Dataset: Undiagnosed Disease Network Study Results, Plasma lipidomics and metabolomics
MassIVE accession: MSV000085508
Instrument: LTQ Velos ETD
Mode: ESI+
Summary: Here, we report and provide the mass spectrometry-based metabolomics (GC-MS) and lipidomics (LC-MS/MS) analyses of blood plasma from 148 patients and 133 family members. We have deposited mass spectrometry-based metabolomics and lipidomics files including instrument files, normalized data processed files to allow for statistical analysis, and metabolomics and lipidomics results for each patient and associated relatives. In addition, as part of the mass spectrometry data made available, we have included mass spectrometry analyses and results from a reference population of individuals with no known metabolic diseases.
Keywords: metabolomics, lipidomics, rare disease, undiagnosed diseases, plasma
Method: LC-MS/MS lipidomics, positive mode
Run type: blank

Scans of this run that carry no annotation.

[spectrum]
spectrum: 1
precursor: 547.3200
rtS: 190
# mz|Relative intensity
417.2710|241
448.9889|190
459.3312|189
487.0451|229
489.4049|149
511.3241|134
512.3436|255
528.7079|838
529.5319|999
530.4085|467

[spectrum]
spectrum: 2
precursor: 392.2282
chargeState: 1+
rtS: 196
# mz|Relative intensity
113.0273|368
149.1209|184
157.1388|318
262.1875|125
280.2313|143
329.0940|128
357.1734|449
373.3023|133
374.3636|550
375.1913|999

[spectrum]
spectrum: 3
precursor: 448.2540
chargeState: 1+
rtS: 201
# mz|Relative intensity
99.0382|159
113.1066|122
115.1357|131
123.1398|130
169.1008|227
318.2542|237
371.1983|159
413.1810|359
430.3347|267
431.2119|999

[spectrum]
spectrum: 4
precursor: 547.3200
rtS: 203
# mz|Relative intensity
245.1768|129
417.2228|296
449.0525|212
459.1936|118
487.2030|227
489.2101|252
512.4011|265
528.7178|999
529.4450|873
530.3233|626

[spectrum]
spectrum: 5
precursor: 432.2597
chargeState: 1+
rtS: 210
# mz|Relative intensity
113.1301|59
313.1896|64
345.3039|75
373.3117|137
375.2608|93
387.2352|106
397.3106|88
398.3149|129
415.1469|754
416.1873|999

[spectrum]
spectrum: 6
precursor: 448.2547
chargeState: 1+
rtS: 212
# mz|Relative intensity
99.0246|155
115.1102|175
123.0688|119
157.0464|142
169.0843|311
318.1638|290
371.1427|188
413.2394|355
430.4084|244
431.2421|999

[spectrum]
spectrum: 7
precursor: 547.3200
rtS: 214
# mz|Relative intensity
417.3493|444
449.1999|191
459.3062|250
487.1371|286
489.2476|319
503.3626|172
512.3334|205
528.7524|814
529.4788|999
530.4637|699

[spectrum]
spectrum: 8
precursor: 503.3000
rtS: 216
# mz|Relative intensity
264.3090|358
280.2731|185
373.3116|180
415.2145|151
443.4203|128
445.3287|214
459.2644|126
468.3653|260
485.3585|999
486.4003|731

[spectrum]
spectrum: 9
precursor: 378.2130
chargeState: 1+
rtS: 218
# mz|Relative intensity
99.0509|559
101.1182|279
113.0506|271
115.0278|357
123.0904|352
157.0284|534
318.1267|288
343.2656|476
360.2765|732
361.2016|999

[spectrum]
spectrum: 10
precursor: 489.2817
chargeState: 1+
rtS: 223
# mz|Relative intensity
359.2258|135
375.2732|124
401.1691|132
412.2864|138
429.3060|284
431.2366|156
454.2683|188
471.2058|879
472.2163|966
480.9179|999

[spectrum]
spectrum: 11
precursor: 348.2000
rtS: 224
# mz|Relative intensity
111.1442|45
113.0641|71
115.1068|71
123.1291|78
169.1685|69
271.1592|65
312.2392|48
313.2139|221
330.2311|372
331.1423|999

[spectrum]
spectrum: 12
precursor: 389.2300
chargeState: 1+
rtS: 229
# mz|Relative intensity
95.0855|692
102.8709|528
109.1013|771
115.0759|701
123.0806|999
137.0970|904
158.1570|594
169.0876|604
371.2165|763
371.2624|719

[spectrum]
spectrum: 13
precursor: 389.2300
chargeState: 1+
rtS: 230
# mz|Relative intensity
329.2054|152
331.1852|94
343.2621|112
344.2238|66
345.2153|103
347.2613|62
353.2231|117
354.1899|163
371.1870|744
372.2206|999

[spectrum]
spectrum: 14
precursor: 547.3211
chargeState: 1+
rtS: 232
# mz|Relative intensity
417.2673|382
449.1608|102
459.3764|146
487.2736|231
489.3940|189
511.4582|119
512.3849|241
528.6634|672
529.4616|999
530.3729|535

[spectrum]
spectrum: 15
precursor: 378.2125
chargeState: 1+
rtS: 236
# mz|Relative intensity
99.0461|548
101.1378|219
115.1308|391
123.1079|251
157.0462|460
248.0396|349
318.1434|213
343.2630|214
360.2548|836
361.1746|999

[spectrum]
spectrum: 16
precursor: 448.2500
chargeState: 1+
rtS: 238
# mz|Relative intensity
109.1100|137
115.1474|172
123.1061|117
141.0793|119
157.0685|147
169.1238|220
318.2249|276
413.1691|422
430.3281|256
431.2593|999

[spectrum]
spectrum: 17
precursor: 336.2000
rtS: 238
# mz|Relative intensity
97.0646|743
101.0596|631
111.0810|455
113.0591|456
115.0760|501
123.0798|387
131.0697|507
138.0928|530
318.1764|811
318.2124|999

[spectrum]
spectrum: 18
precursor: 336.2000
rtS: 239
# mz|Relative intensity
101.1249|109
221.9841|122
274.3129|87
276.2026|103
285.1268|93
290.2656|115
300.3185|158
301.2631|220
318.2667|999
319.1469|524

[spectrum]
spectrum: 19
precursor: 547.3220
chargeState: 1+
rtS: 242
# mz|Relative intensity
417.1799|373
448.9518|169
459.2518|151
487.4018|184
489.3811|176
511.4310|154
512.3220|306
528.5988|582
529.4502|999
530.3622|666

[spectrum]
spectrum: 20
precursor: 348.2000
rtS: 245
# mz|Relative intensity
97.1169|106
99.1080|122
111.1396|61
113.0865|100
115.1402|59
123.0903|76
169.0984|192
285.2437|102
313.1472|340
331.2981|999

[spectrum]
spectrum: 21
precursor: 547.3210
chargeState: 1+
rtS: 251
# mz|Relative intensity
417.3608|363
459.3454|180
471.1495|165
487.1747|294
489.3318|159
511.2487|149
512.2816|275
528.6136|699
529.3663|999
530.2239|775

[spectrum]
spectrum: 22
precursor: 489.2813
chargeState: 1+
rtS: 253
# mz|Relative intensity
359.2896|118
401.3019|134
429.3122|237
431.3393|186
453.3125|124
454.3354|245
470.6535|184
471.3407|999
472.3065|670
480.8474|638

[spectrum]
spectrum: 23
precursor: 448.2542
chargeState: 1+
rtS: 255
# mz|Relative intensity
97.0730|150
99.1184|157
109.1288|138
115.1200|138
169.0270|315
318.2673|258
371.3559|150
413.2492|346
430.3711|442
431.2223|999

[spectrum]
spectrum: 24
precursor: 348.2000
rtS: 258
# mz|Relative intensity
99.1121|85
115.0666|69
157.1358|75
169.1732|64
185.1688|63
285.2836|85
297.2581|77
313.0905|293
330.1790|323
331.1950|999

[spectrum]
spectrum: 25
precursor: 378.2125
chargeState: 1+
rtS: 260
# mz|Relative intensity
97.1270|545
99.0478|650
101.0550|320
112.9605|507
115.0585|426
157.0379|650
248.1699|328
343.1875|390
360.2645|999
361.1775|835

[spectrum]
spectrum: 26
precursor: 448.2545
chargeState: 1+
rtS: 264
# mz|Relative intensity
99.0715|157
109.0583|155
113.0956|155
123.0777|156
157.1214|152
169.0385|256
318.1750|297
413.1968|386
430.3875|269
431.1889|999

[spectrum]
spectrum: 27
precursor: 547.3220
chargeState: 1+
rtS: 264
# mz|Relative intensity
417.3489|388
487.2180|427
489.2715|227
503.3490|136
511.3480|183
512.2678|296
528.5565|773
529.4327|999
530.3642|570
538.5460|158

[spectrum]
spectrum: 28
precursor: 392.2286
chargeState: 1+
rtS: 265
# mz|Relative intensity
97.0417|207
99.0370|231
113.1344|290
149.0725|151
157.0328|348
280.1990|160
329.1640|162
357.0252|387
374.2930|486
375.2390|999

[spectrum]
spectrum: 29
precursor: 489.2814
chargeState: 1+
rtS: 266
# mz|Relative intensity
359.2611|156
391.3414|88
401.2417|143
412.3276|98
429.2426|352
453.2897|153
454.3397|253
471.2280|999
472.3172|823
480.8632|581

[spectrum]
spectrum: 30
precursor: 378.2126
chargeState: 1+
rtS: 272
# mz|Relative intensity
97.0941|468
99.0671|742
101.1319|414
113.1385|338
115.1295|437
141.1476|333
157.1020|467
343.2849|326
360.3513|689
361.1666|999

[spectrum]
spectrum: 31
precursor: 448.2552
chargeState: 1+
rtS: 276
# mz|Relative intensity
99.0868|197
113.0692|154
115.0704|157
157.1259|155
169.1181|256
318.2101|289
371.1427|181
413.3230|344
430.4066|385
431.2675|999

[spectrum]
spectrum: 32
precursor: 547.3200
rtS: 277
# mz|Relative intensity
417.2387|321
459.3546|186
487.1510|333
489.2239|260
511.3661|152
512.3613|328
528.6175|570
529.4056|999
530.2820|668
547.3227|235

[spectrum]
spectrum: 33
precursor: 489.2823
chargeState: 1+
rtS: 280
# mz|Relative intensity
359.3258|212
401.2717|161
429.3285|245
431.3277|149
445.3900|118
453.4195|121
454.3399|345
471.3429|932
472.3431|999
480.8232|873

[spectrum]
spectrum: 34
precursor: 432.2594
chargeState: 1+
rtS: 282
# mz|Relative intensity
345.2062|109
373.2434|175
375.2422|112
387.3705|112
389.2508|80
391.1328|81
397.1469|143
398.2070|191
415.3513|999
416.2567|993

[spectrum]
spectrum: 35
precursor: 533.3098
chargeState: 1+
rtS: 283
# mz|Relative intensity
403.3224|302
433.3257|99
445.3004|103
473.2144|361
475.3877|207
489.4445|137
498.3340|326
515.2803|999
516.3536|598
524.9106|327

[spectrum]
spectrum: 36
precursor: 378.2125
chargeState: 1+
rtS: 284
# mz|Relative intensity
97.0544|399
99.0592|764
111.1295|300
113.0537|338
123.1297|423
141.0737|302
157.0771|642
248.0903|322
360.3130|708
361.2690|999

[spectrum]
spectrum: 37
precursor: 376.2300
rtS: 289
# mz|Relative intensity
97.0969|147
99.0430|351
109.1227|78
113.0096|107
115.1206|83
157.0293|543
169.1889|83
313.1199|96
341.1575|474
359.1774|999

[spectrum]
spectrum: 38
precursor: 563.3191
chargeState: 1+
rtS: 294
# mz|Relative intensity
431.1525|106
433.3418|232
475.3229|146
503.3278|245
505.3739|158
519.2039|125
527.3363|156
528.2720|186
545.1714|999
546.2319|324

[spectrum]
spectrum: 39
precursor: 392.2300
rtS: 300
# mz|Relative intensity
97.0434|138
99.0861|291
113.1382|307
115.0267|155
149.0937|157
157.0834|284
357.2126|352
373.3356|188
374.2885|602
375.2066|999

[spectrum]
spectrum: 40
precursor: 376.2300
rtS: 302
# mz|Relative intensity
97.0323|175
99.0573|455
113.0632|79
115.0495|81
123.0639|78
157.0576|582
169.1437|97
341.1996|501
358.3579|234
359.1782|999

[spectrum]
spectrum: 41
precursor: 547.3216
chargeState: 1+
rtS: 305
# mz|Relative intensity
417.2739|272
459.2823|119
487.2123|147
489.2242|124
502.9780|95
511.5237|128
512.2662|196
528.6044|543
529.3910|999
530.3027|717

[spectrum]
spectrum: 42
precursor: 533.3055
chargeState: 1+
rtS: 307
# mz|Relative intensity
403.2839|228
445.3908|176
473.1713|470
475.3420|206
497.4716|120
498.2948|296
514.6686|275
515.4137|999
516.3204|542
524.9399|483

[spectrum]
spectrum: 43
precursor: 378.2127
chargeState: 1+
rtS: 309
# mz|Relative intensity
97.1078|706
99.0114|996
101.1125|595
113.1071|806
115.0762|697
141.1378|600
157.0899|886
317.9199|513
359.4021|495
361.2228|999

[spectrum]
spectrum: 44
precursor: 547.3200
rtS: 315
# mz|Relative intensity
417.3470|209
459.3261|153
487.2808|196
489.5342|103
501.3377|107
511.4236|165
512.3748|238
528.6733|553
529.4972|999
530.3859|558

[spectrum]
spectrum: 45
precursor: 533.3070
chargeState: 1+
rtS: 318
# mz|Relative intensity
403.2586|413
456.1739|139
473.1781|412
475.1510|168
497.4687|201
498.3327|297
514.3328|225
515.3073|999
516.2586|782
524.9131|453

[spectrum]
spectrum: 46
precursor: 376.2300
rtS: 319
# mz|Relative intensity
97.0646|130
99.0238|416
113.0287|115
123.0823|89
157.0340|607
169.0576|90
299.0472|131
341.0915|484
358.3751|230
359.1622|999

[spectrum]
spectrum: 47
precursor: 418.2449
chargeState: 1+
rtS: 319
# mz|Relative intensity
95.0855|915
97.0643|895
99.0441|752
107.0860|588
109.1014|582
113.0594|693
123.0806|924
137.0966|899
149.1338|599
401.3016|999

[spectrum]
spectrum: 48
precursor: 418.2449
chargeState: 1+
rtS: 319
# mz|Relative intensity
275.2429|189
331.2691|92
359.0901|205
361.1951|134
363.1743|104
373.2141|124
383.2376|137
384.2833|169
401.2559|999
402.2470|440

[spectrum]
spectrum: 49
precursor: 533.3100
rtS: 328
# mz|Relative intensity
403.3923|348
419.1391|184
445.3239|267
473.2560|404
475.2991|222
498.3829|247
514.6281|232
515.4132|999
516.3167|758
524.8859|588

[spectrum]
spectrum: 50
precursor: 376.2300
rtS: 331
# mz|Relative intensity
97.0657|129
99.0306|412
111.0363|73
113.1288|115
157.0266|528
169.1634|102
299.1742|91
341.1605|468
357.3872|99
359.1772|999

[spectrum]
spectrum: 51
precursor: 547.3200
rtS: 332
# mz|Relative intensity
417.2909|213
459.3437|81
487.1568|246
489.3185|124
503.4038|80
511.4948|116
512.2963|174
528.6284|393
529.4592|999
530.3613|589

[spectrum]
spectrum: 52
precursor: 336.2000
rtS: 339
# mz|Relative intensity
97.0646|468
99.0439|669
109.1005|491
115.0751|498
123.0807|999
132.0749|438
163.8612|500
164.1073|592
250.9806|430
318.2098|939

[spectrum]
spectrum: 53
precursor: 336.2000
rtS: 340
# mz|Relative intensity
97.1221|122
115.0373|99
123.0175|121
131.1405|215
276.3252|115
290.3149|165
300.0918|99
301.2899|155
318.1739|999
319.1594|413

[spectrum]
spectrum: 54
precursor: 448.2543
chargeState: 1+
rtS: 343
# mz|Relative intensity
99.0248|164
115.0775|171
157.0850|159
169.0709|308
318.1780|337
403.2610|206
413.2684|358
429.4303|161
430.3469|340
431.2185|999

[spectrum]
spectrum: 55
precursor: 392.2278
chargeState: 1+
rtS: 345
# mz|Relative intensity
97.0616|187
99.0251|295
113.0376|267
148.9884|183
157.0593|260
356.1927|157
357.1463|402
373.2829|212
374.2601|685
375.1682|999

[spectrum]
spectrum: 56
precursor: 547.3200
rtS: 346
# mz|Relative intensity
417.2306|275
459.2783|149
487.2818|130
489.2213|152
501.3225|100
511.3392|107
512.3157|171
528.7578|647
529.4662|999
530.3564|867

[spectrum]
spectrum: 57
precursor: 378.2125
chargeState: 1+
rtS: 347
# mz|Relative intensity
97.0847|420
99.0633|590
113.0446|368
115.0659|293
157.1059|513
248.2029|497
343.0641|389
359.4141|255
360.2414|812
361.1764|999

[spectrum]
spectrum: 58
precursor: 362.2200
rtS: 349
# mz|Relative intensity
97.0796|163
113.1425|184
115.1073|115
123.1360|66
157.0637|172
215.1738|55
232.2467|82
302.1064|83
327.2881|135
345.1899|999

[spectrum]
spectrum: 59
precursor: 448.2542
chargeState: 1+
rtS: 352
# mz|Relative intensity
115.1240|146
123.0468|146
141.0389|149
169.0441|252
318.2597|257
403.2285|180
413.1648|303
429.3592|175
430.3484|378
431.1705|999

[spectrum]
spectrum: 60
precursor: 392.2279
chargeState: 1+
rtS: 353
# mz|Relative intensity
99.1292|235
113.1273|232
149.0681|199
157.1456|259
280.1396|198
332.2286|173
357.2272|330
373.2485|202
374.2826|584
375.1638|999

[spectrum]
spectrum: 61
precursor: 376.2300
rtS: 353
# mz|Relative intensity
97.0714|139
99.0426|380
111.0859|77
113.1242|98
115.1369|84
123.1632|81
157.0151|497
341.1802|453
358.4429|243
359.1699|999

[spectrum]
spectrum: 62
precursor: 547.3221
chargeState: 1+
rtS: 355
# mz|Relative intensity
417.2764|174
487.3183|141
489.3559|92
501.3344|92
503.4633|91
511.4859|138
512.3191|123
528.7852|402
529.4615|999
530.3712|685

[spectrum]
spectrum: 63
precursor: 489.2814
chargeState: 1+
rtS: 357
# mz|Relative intensity
97.0645|553
109.0641|433
123.0418|634
123.0802|999
123.1163|746
133.0858|905
209.0795|522
255.1213|585
335.1161|478
471.3396|521

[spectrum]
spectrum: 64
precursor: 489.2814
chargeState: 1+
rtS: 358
# mz|Relative intensity
359.2081|86
401.1788|131
412.2213|100
429.2250|192
431.2451|92
454.2678|185
470.4221|175
471.3410|999
472.2517|628
480.7906|291

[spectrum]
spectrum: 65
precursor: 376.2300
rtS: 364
# mz|Relative intensity
97.0925|84
99.0648|445
111.1515|68
123.1525|81
157.0705|538
169.0893|77
299.1911|107
341.1508|494
358.4428|313
359.2466|999

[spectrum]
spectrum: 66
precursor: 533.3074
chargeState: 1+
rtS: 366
# mz|Relative intensity
403.1901|212
445.2919|160
473.1445|344
475.3005|225
487.2156|128
497.1702|170
498.2838|266
515.1818|999
516.2541|467
524.7250|363

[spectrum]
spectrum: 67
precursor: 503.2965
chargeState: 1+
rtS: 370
# mz|Relative intensity
280.2918|199
373.2731|107
415.3730|99
445.2620|104
459.0225|95
467.3071|136
468.3114|197
484.7408|250
485.4306|938
486.3425|999

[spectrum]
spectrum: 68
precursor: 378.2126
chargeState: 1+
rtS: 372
# mz|Relative intensity
99.0335|747
113.0630|364
115.0852|413
123.1298|483
141.1717|289
157.1382|284
248.2654|371
359.7008|401
360.3367|741
361.2245|999

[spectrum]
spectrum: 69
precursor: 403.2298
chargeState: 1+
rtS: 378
# mz|Relative intensity
269.2658|30
272.9875|93
283.2910|102
329.1477|999
343.2918|47
361.2516|112
367.4176|49
384.3565|42
385.3002|205
386.2228|148

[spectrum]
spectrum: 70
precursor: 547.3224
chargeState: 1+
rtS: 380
# mz|Relative intensity
417.3263|100
459.4210|105
486.7911|71
487.4189|134
489.3474|77
511.4466|83
512.3131|141
528.6204|446
529.4386|999
530.3725|627

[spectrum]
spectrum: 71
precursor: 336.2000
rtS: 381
# mz|Relative intensity
97.1002|99
115.1290|91
123.1235|116
131.0637|74
276.2257|175
278.3369|102
300.2604|95
301.0832|75
318.1813|999
319.2224|657

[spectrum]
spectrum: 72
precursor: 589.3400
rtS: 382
# mz|Relative intensity
399.3181|146
459.2247|326
501.3378|154
529.2656|478
531.3609|331
545.2899|179
554.4572|195
570.4680|159
571.3911|999
572.4366|519

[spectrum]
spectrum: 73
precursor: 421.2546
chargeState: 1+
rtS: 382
# mz|Relative intensity
109.1011|48
113.0593|43
123.0802|81
123.1167|47
146.9819|500
203.0451|76
221.0552|197
307.1515|43
321.1439|999
361.1918|67

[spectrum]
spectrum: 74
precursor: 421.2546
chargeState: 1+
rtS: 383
# mz|Relative intensity
239.1732|89
291.2537|87
321.0935|257
333.2413|135
361.1750|229
363.1507|108
375.2901|114
385.2602|133
403.2908|999
404.1800|145

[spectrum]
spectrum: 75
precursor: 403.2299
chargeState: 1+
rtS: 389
# mz|Relative intensity
269.1577|44
273.0834|86
283.3302|140
284.2978|30
329.1145|999
343.2581|51
361.2176|115
384.3673|35
385.2656|200
386.2119|108

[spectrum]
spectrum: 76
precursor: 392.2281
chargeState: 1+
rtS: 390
# mz|Relative intensity
99.0882|260
113.0775|421
149.1059|352
157.1118|237
262.1250|232
280.1306|271
357.1269|458
373.4322|307
374.3395|999
375.1964|965

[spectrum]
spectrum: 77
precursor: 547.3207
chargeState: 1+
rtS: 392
# mz|Relative intensity
417.2830|149
459.1948|93
487.4425|130
489.3354|70
511.3995|80
512.3452|77
528.6763|293
529.4315|999
530.3760|609
538.5414|79

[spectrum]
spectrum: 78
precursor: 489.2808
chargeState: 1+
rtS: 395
# mz|Relative intensity
317.2396|93
401.2727|176
429.3142|219
431.3942|143
445.4546|101
453.4069|145
454.3123|125
471.3143|999
472.3085|596
480.9323|342

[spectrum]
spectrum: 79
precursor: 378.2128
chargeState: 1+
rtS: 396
# mz|Relative intensity
97.0984|503
99.0652|686
111.1463|297
115.1452|499
141.0869|277
157.1382|454
318.0186|335
343.2203|272
360.4396|999
361.2807|810

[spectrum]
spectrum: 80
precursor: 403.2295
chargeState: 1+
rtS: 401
# mz|Relative intensity
269.0744|34
273.1128|97
283.3026|169
284.3346|48
329.1544|999
343.3307|34
361.2580|114
384.3301|32
385.3381|245
386.3355|124

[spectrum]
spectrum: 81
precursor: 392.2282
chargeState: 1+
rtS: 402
# mz|Relative intensity
97.1321|300
99.0775|273
113.1396|421
149.0309|438
157.0768|317
332.2394|244
357.2426|395
373.4355|334
374.3708|999
375.2167|995

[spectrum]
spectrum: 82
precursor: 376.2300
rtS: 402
# mz|Relative intensity
97.1356|110
99.0840|365
113.1048|93
157.0610|490
299.2575|83
316.2514|87
341.0859|380
357.3639|94
358.3559|224
359.2254|999

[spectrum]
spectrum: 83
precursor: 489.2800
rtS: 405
# mz|Relative intensity
97.0646|610
109.1007|535
113.0601|713
123.0418|951
123.0808|751
123.1172|542
133.0860|999
137.0966|607
317.1062|674
335.1169|867

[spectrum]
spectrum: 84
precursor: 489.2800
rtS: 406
# mz|Relative intensity
377.1938|80
401.3432|152
429.0832|207
431.3028|153
445.2693|111
453.3542|173
454.2780|133
471.3468|999
472.2294|455
480.7765|375

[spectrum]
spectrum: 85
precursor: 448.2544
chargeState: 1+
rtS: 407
# mz|Relative intensity
99.0669|192
141.0678|219
169.0732|286
318.2543|263
371.1908|198
403.2475|384
413.2090|379
429.3391|254
430.3485|440
431.2219|999

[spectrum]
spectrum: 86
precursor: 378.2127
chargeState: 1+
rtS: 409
# mz|Relative intensity
97.1333|361
99.0978|665
101.0970|380
115.0295|495
157.1148|425
248.1944|388
343.2829|371
359.3794|379
360.2867|907
361.1532|999

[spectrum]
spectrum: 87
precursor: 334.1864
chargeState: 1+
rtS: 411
# mz|Relative intensity
97.0768|258
99.0770|160
109.1382|168
115.1554|248
149.1269|191
169.1236|229
171.1654|220
215.1447|176
316.2409|548
317.1575|999

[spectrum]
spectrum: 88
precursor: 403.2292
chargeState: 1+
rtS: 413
# mz|Relative intensity
273.0982|64
283.2864|190
284.2658|45
328.2345|64
329.1734|999
357.2038|30
361.2026|111
367.2805|35
385.3099|193
386.3310|88

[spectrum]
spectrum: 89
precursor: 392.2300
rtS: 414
# mz|Relative intensity
99.1082|211
113.1085|283
115.1336|189
149.1086|382
157.1323|310
280.2424|299
357.1778|396
373.2859|228
374.2639|625
375.2654|999

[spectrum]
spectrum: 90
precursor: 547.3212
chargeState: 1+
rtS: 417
# mz|Relative intensity
417.2813|103
459.4079|78
487.3964|109
489.3800|78
501.5270|52
511.4408|74
512.3669|89
528.5253|217
529.4211|999
530.3609|576

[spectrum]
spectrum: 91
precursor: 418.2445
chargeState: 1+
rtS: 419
# mz|Relative intensity
275.1643|144
331.3743|169
359.3093|214
361.3842|99
363.1931|554
383.2277|129
384.2509|102
400.3768|100
401.3483|999
402.2240|280

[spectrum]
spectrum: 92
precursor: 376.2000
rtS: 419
# mz|Relative intensity
99.0555|444
111.1468|87
113.0363|109
157.0658|619
299.1130|101
316.1032|114
341.2084|550
357.3737|127
358.4091|397
359.2208|999

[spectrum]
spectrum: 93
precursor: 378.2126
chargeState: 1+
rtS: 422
# mz|Relative intensity
97.0485|440
99.0406|619
101.1073|390
113.0497|358
115.0618|381
123.0546|334
156.9973|534
318.0123|396
360.3648|999
361.1875|728

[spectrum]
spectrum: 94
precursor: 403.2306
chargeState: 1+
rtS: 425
# mz|Relative intensity
273.1017|62
283.2578|296
284.2777|51
329.1107|999
343.0978|43
357.2079|29
361.1602|126
384.2814|43
385.2746|190
386.1772|112

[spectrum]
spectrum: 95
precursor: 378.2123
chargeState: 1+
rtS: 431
# mz|Relative intensity
97.1186|258
99.0241|511
113.0348|279
114.9998|353
123.0608|253
141.0495|264
157.1102|451
318.1634|329
360.3112|999
361.2627|953

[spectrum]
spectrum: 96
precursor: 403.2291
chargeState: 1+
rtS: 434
# mz|Relative intensity
123.0805|33
123.1173|28
129.0183|84
139.0026|31
185.0808|103
255.1202|29
283.2634|999
284.2667|195
384.2284|92
385.2328|46

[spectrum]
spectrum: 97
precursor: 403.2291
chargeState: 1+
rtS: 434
# mz|Relative intensity
273.0454|69
283.2271|404
284.2387|84
327.3412|32
329.0777|999
361.0731|117
367.1541|40
384.4398|46
385.2748|193
386.1632|124

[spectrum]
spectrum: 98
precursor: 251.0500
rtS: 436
# mz|Relative intensity
123.1503|282
163.1843|105
175.0868|263
191.2021|157
193.1445|177
205.1708|142
209.1123|393
215.1660|195
232.2027|135
233.1954|999

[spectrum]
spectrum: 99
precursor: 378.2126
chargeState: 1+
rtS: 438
# mz|Relative intensity
97.0397|232
99.0587|386
113.0545|286
115.1081|340
123.1239|239
157.1207|359
318.1050|277
359.3690|212
360.2715|717
361.1402|999

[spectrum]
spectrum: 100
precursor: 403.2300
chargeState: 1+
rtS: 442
# mz|Relative intensity
123.1170|28
129.0183|99
139.0022|38
157.0127|29
185.0811|68
255.1193|23
283.2634|999
284.2668|198
384.2281|72
385.2354|22
